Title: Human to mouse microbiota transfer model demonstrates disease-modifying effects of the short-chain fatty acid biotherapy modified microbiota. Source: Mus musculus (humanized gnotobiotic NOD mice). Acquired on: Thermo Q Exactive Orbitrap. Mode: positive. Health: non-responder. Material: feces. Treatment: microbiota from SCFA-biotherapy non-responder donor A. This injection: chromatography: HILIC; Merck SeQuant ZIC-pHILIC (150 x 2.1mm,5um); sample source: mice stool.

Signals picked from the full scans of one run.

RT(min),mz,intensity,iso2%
14.24,258.2181,9.7e5,-
14.27,426.1988,1.1e6,-
14.29,295.1139,3.7e6,-
14.29,343.1478,1.6e6,-
14.29,296.1972,1.3e6,-
14.29,394.2086,1.2e6,-
14.29,309.1384,1.2e6,-
14.29,269.1136,9.5e5,-
14.30,379.1835,3.2e6,-
14.30,174.0878,2.8e6,-
14.30,318.1308,2.7e6,-
14.30,278.1501,2.2e6,-
14.33,220.0821,4.1e6,-
14.33,271.1286,2.4e6,-
14.33,333.1652,2.0e6,-
14.33,386.1924,1.4e6,-
14.33,419.2135,1.4e6,-
14.33,242.0644,9.6e5,-
14.35,198.0437,4.6e6,-
14.35,150.0765,2.9e6,-
14.35,359.1936,1.3e6,-
14.35,379.1507,9.6e5,-
14.36,308.1536,4.1e6,-
14.36,273.1083,3.8e6,-
14.36,88.0394,1.3e6,-
14.39,384.2133,3.2e6,-
14.39,352.1872,2.6e6,-
14.39,302.1707,2.6e6,-
14.39,132.0762,2.3e6,-
14.39,253.1103,2.2e6,-
14.39,332.1611,2.2e6,-
14.39,285.1570,2.0e6,-
14.41,204.1431,1.2e6,-
14.42,365.1829,2.5e6,-
14.42,279.1556,1.7e6,-
14.42,172.0609,1.5e6,-
14.42,466.2302,1.3e6,-
14.44,398.2052,2.3e6,-
14.44,270.1536,1.1e6,-
14.45,256.0933,3.5e6,-
14.45,159.0768,2.2e6,-
14.45,255.0978,1.0e6,-
14.47,208.0723,4.4e6,-
14.47,329.1708,3.6e6,-
14.47,212.0544,2.1e6,-
14.47,324.1563,2.1e6,-
14.47,266.0965,2.0e6,-
14.47,325.1760,2.0e6,-
14.47,249.1451,1.5e6,-
14.47,259.0814,1.3e6,-
14.47,367.1710,1.2e6,-
14.47,197.0427,1.0e6,-
14.48,399.1760,1.4e6,-
14.48,313.1152,1.2e6,-
14.48,323.1451,9.8e5,-
14.50,334.1613,3.7e6,-
14.50,102.0550,2.7e6,-
14.50,429.1988,1.6e6,-
14.50,161.0924,1.0e6,-
14.52,125.0762,4.8e6,-
14.52,359.1610,1.4e6,-
14.52,218.1334,1.3e6,-
14.53,356.1816,4.1e6,-
14.53,251.1122,1.6e6,-
14.53,468.1344,1.5e6,-
14.53,388.1837,1.1e6,-
14.53,157.0499,1.0e6,-
14.53,381.1878,9.9e5,-
14.55,272.1123,2.0e6,-
14.55,110.0714,1.7e6,-
14.55,322.1394,1.5e6,-
14.55,337.1428,1.1e6,-
14.55,434.1665,1.0e6,-
14.56,236.1862,2.3e6,-
14.56,355.1856,1.7e6,-
14.56,314.1096,1.2e6,-
14.56,345.1781,1.1e6,-
14.58,90.0550,4.6e6,-
14.58,165.0885,3.1e6,-
14.58,228.0983,2.0e6,-
14.58,453.2089,1.9e6,-
14.58,425.2399,1.6e6,-
14.58,371.1813,1.2e6,-
14.58,406.1946,1.1e6,-
14.58,317.1938,1.0e6,-
14.59,319.1980,1.7e6,-
14.61,343.1988,1.3e6,-
14.61,280.1033,1.3e6,-
14.62,427.1829,3.2e6,-
14.62,178.1079,2.7e6,-
14.62,219.0979,2.5e6,-
14.62,364.1884,1.9e6,-
14.62,244.0932,1.1e6,-
14.64,292.1392,3.6e6,-
14.64,318.1172,1.3e6,-
14.67,216.0983,2.2e6,-
14.67,220.1186,2.1e6,-
14.67,202.0716,1.7e6,-
14.67,355.1501,1.0e6,-
14.68,410.1661,4.4e6,-
14.68,166.0867,1.0e6,-
14.68,226.0826,9.9e5,-
14.68,385.1239,9.7e5,-
14.70,94.0621,3.4e6,-
14.70,203.1032,3.1e6,-
14.70,431.1664,1.2e6,-
14.70,360.1670,9.9e5,-
14.71,578.2675,9.9e5,-
14.71,323.1608,9.9e5,-
14.73,194.1030,1.3e6,-
14.73,344.1549,9.9e5,-
14.76,373.1594,3.2e6,-
14.76,218.1140,2.4e6,-
14.76,246.1453,1.5e6,-
14.76,257.1132,1.2e6,-
14.77,278.1237,4.9e6,-
14.77,529.2637,2.0e6,-
14.79,94.0622,4.7e6,-
14.79,254.1506,1.0e6,-
14.80,145.0975,4.3e6,-
14.80,298.1765,3.3e6,-
14.82,418.2023,4.4e6,-
14.82,331.1259,4.2e6,-
14.82,271.1047,2.2e6,-
14.82,228.1083,1.6e6,-
14.82,282.1568,1.4e6,-
14.82,204.1237,1.3e6,-
14.82,247.0929,1.0e6,-
14.82,258.1452,9.6e5,-
14.85,154.0746,4.4e6,-
14.85,315.1545,2.8e6,-
14.85,331.1983,1.8e6,-
14.85,380.1557,1.5e6,-
14.85,292.0856,1.2e6,-
14.85,285.1215,1.1e6,-
14.86,367.2227,3.1e6,-
14.86,259.1404,3.1e6,-
14.86,337.1605,2.9e6,-
14.86,280.1399,2.3e6,-
14.86,344.1979,2.2e6,-
14.86,586.2837,1.7e6,-
14.86,294.1476,1.5e6,-
14.86,419.2041,1.1e6,-
14.86,319.1500,1.0e6,-
14.88,206.1028,4.3e6,-
14.88,310.1137,2.0e6,-
14.88,324.1558,1.9e6,-
14.88,233.0636,1.5e6,-
14.89,274.1401,4.0e6,-
14.89,358.2096,1.7e6,-
14.89,314.1357,1.1e6,-
14.89,303.0684,1.0e6,-
14.91,302.1706,2.0e6,-
14.91,349.2123,1.7e6,-
14.91,272.0884,1.6e6,-
14.91,170.0433,1.3e6,-
14.91,132.1022,1.1e6,-
14.92,232.1298,1.8e6,-
14.92,361.1724,1.6e6,-
14.92,429.2010,1.2e6,-
14.92,414.1393,1.0e6,-
14.96,160.1085,2.9e6,-
14.96,316.1873,2.1e6,-
14.96,228.1430,1.3e6,-
14.97,289.1876,2.2e6,-
14.97,268.1038,2.1e6,-
14.97,391.1832,1.5e6,-
14.99,282.1078,4.5e6,-
14.99,283.1289,1.4e6,-
14.99,435.2130,1.2e6,-
14.99,186.0878,1.0e6,-
14.99,393.1875,1.0e6,-
14.99,374.1671,9.5e5,-
15.00,404.1555,3.5e6,-
15.00,369.2136,1.5e6,-
15.00,446.1956,1.3e6,-
15.00,346.1348,1.3e6,-
15.00,466.2293,1.2e6,-
15.00,228.0513,1.1e6,-
15.00,326.1723,1.1e6,-
15.00,147.0556,1.1e6,-
15.00,491.2468,9.9e5,-
15.02,169.0588,2.7e6,-
15.02,176.0559,2.6e6,-
15.02,190.1192,2.5e6,-
15.02,302.1474,2.3e6,-
15.02,288.1206,2.1e6,-
15.02,351.1762,1.8e6,-
15.03,434.2141,3.2e6,-
15.03,148.0736,1.3e6,-
15.03,358.1694,1.2e6,-
15.05,136.0640,4.7e6,-
15.05,256.1183,4.4e6,-
15.05,458.2657,2.8e6,-
15.05,244.1661,2.4e6,-
15.05,403.1838,1.4e6,-
15.05,463.2041,1.3e6,-
15.05,142.0502,1.3e6,-
15.05,432.2465,1.0e6,-
15.05,153.0843,9.7e5,-
15.05,185.0329,9.5e5,-
15.06,272.1722,2.0e6,-
15.06,375.1883,1.8e6,-
15.06,259.0929,1.2e6,-
15.06,264.0485,1.2e6,-
15.06,343.2094,9.5e5,-
15.08,245.1137,4.7e6,-
15.08,206.0453,3.6e6,-
15.08,264.1082,3.1e6,-
15.08,249.1084,1.4e6,-
15.08,172.1085,9.9e5,-
15.08,154.1006,9.8e5,-
15.09,219.0271,4.8e6,-
15.09,373.1731,2.2e6,-
15.09,293.1349,1.3e6,-
15.11,235.0928,4.7e6,-
15.11,384.1503,1.5e6,-
15.11,332.1826,1.4e6,-
15.11,346.2091,1.1e6,-
15.11,398.2018,1.1e6,-
15.11,359.1807,1.0e6,-
15.12,231.1091,3.0e6,-
15.12,296.0983,1.7e6,-
15.12,136.5898,1.6e6,-
15.12,242.0663,1.1e6,-
15.14,416.2147,3.5e6,-
15.14,415.1829,1.7e6,-
15.14,319.1628,1.5e6,-
15.14,459.2687,1.1e6,-
15.14,432.2105,1.1e6,-
15.15,285.1445,1.8e6,-
15.15,316.1627,1.2e6,-
15.15,303.1777,1.2e6,-
15.15,533.2932,9.7e5,-
15.17,342.1256,4.2e6,-
15.17,358.1015,3.0e6,-
15.17,403.1351,1.2e6,-
15.17,238.0926,1.1e6,-
15.17,345.1791,1.0e6,-
15.17,422.1066,9.7e5,-
15.18,118.0701,1.5e6,-
15.18,286.1284,1.5e6,-
15.18,313.1395,1.3e6,-
15.20,311.1606,2.6e6,-
15.20,379.1867,1.3e6,-
15.20,359.1568,1.3e6,-
15.21,376.1837,3.4e6,-
15.21,371.2291,2.7e6,-
15.21,387.1764,1.4e6,-
15.21,400.2095,1.3e6,-
15.21,250.0824,1.0e6,-
15.23,405.1722,1.3e6,-
15.24,291.1552,2.2e6,-
15.24,335.0642,1.9e6,-
15.24,296.1609,9.9e5,-
15.26,118.0691,2.2e6,-
15.26,139.0556,1.7e6,-
15.28,331.1258,3.6e6,-
15.28,437.2249,1.4e6,-
15.29,116.0344,1.3e6,-
15.29,347.1928,1.2e6,-
15.29,246.1277,1.2e6,-
15.31,339.1070,1.3e6,-
15.31,275.1359,1.2e6,-
15.32,501.2297,1.4e6,-
15.34,132.0771,1.4e6,-
15.35,495.2880,4.2e6,-
15.37,130.1592,3.2e6,-
15.37,105.0742,2.9e6,-
15.37,248.0591,1.6e6,-
15.37,386.2039,1.1e6,-
15.37,197.0605,1.0e6,-
15.37,242.0660,9.9e5,-
15.37,424.2181,9.9e5,-
15.40,119.0837,4.0e6,-
15.40,118.0545,2.3e6,-
15.40,374.1443,1.7e6,-
15.40,139.0685,1.6e6,-
15.40,344.2548,1.5e6,-
15.40,101.0486,1.5e6,-
15.41,86.0601,2.6e6,-
15.41,216.0637,1.3e6,-
15.43,176.1193,2.4e6,-
15.43,126.0222,2.2e6,-
15.43,570.4232,1.4e6,-
15.43,232.0456,1.1e6,-
15.44,177.1002,1.9e6,-
15.44,176.1162,1.7e6,-
15.44,254.1504,1.2e6,-
15.44,279.1343,1.1e6,-
15.44,233.1248,1.0e6,-
15.44,383.1795,9.7e5,-
15.46,118.0686,3.6e6,-
15.46,331.1495,2.5e6,-
15.46,176.1316,2.3e6,-
15.46,310.1764,2.2e6,-
15.46,176.0909,1.4e6,-
15.47,203.1145,5.0e6,-
15.47,373.1598,3.7e6,-
15.47,176.0824,1.4e6,-
15.49,97.9915,2.5e6,-
15.49,245.1864,2.2e6,-
15.49,163.0605,1.9e6,-
15.49,268.1288,1.9e6,-
15.49,329.1933,1.4e6,-
15.49,460.2039,1.1e6,-
15.49,422.1063,1.0e6,-
15.50,276.1668,3.9e6,-
15.50,572.3125,3.3e6,-
15.50,148.0972,2.5e6,-
15.50,174.0877,1.6e6,-
15.52,277.1400,2.5e6,-
15.52,332.1562,1.5e6,-
15.52,129.0549,1.5e6,-
15.52,362.1447,1.1e6,-
15.52,245.1501,1.0e6,-
15.53,128.0708,3.1e6,-
15.53,352.1604,2.6e6,-
15.53,447.2091,2.4e6,-
15.53,342.1401,2.0e6,-
15.53,368.1940,1.9e6,-
15.53,234.0976,1.5e6,-
15.53,263.1240,1.5e6,-
15.53,470.1868,1.0e6,-
15.55,321.1294,1.9e6,-
15.55,224.0670,1.3e6,-
15.55,332.1936,1.1e6,-
15.55,254.0694,1.0e6,-
15.55,166.0714,9.8e5,-
15.57,319.1496,2.2e6,-
15.57,162.0877,1.9e6,-
15.58,248.1608,2.5e6,-
15.58,333.1777,1.4e6,-
15.58,295.1657,1.2e6,-
15.58,175.1083,1.0e6,-
15.60,280.1396,2.6e6,-
15.60,238.0927,2.0e6,-
15.60,229.0226,1.2e6,-
15.60,283.1410,1.2e6,-
15.61,184.0739,3.4e6,-
15.61,272.1600,1.9e6,-
15.61,299.1604,1.8e6,-
15.61,419.2052,1.2e6,-
15.61,205.1188,1.2e6,-
15.61,446.1940,9.8e5,-
15.63,285.1446,3.3e6,-
15.63,375.1174,2.3e6,-
15.63,397.2341,1.4e6,-
15.63,288.1200,1.4e6,-
15.63,469.2032,1.2e6,-
15.63,302.1356,1.2e6,-
15.63,400.2086,1.0e6,-
15.64,327.1552,2.3e6,-
15.64,297.0966,2.1e6,-
15.64,365.1059,1.9e6,-
15.64,452.2150,1.4e6,-
15.64,401.1923,1.3e6,-
15.64,184.0280,1.2e6,-
15.64,320.0937,1.1e6,-
15.66,279.0481,1.5e6,-
15.67,260.1441,1.0e6,-
15.69,248.1133,3.7e6,-
15.69,150.0765,2.9e6,-
15.69,296.0984,2.6e6,-
15.69,264.6194,1.6e6,-
15.70,316.1869,1.7e6,-
15.70,453.2092,1.1e6,-
15.70,375.1996,1.0e6,-
15.72,195.0296,3.5e6,-
15.72,231.0982,3.2e6,-
15.72,246.1090,2.8e6,-
15.72,343.1860,1.8e6,-
15.72,206.1031,1.5e6,-
15.73,408.1659,4.4e6,-
15.73,324.1296,2.4e6,-
15.73,429.0952,2.1e6,-
15.73,241.1189,1.7e6,-
15.73,340.1877,1.6e6,-
15.73,309.1816,1.1e6,-
15.73,287.1363,1.1e6,-
15.76,234.1343,4.2e6,-
15.76,382.1727,2.7e6,-
15.76,272.1362,2.7e6,-
15.76,398.1332,2.2e6,-
15.76,273.0609,1.8e6,-
15.76,254.1241,9.8e5,-
15.78,290.0877,3.9e6,-
15.78,284.1730,1.5e6,-
15.79,269.1865,2.9e6,-
15.79,176.0785,1.7e6,-
15.79,342.1667,1.7e6,-
15.81,406.1467,1.2e6,-
15.82,399.1450,3.4e6,-
15.82,176.0874,1.9e6,-
15.84,177.1003,2.4e6,-
15.84,372.1854,1.9e6,-
15.84,389.1184,1.8e6,-
15.84,222.6144,1.8e6,-
15.86,115.0868,1.7e6,-
15.86,492.1928,1.6e6,-
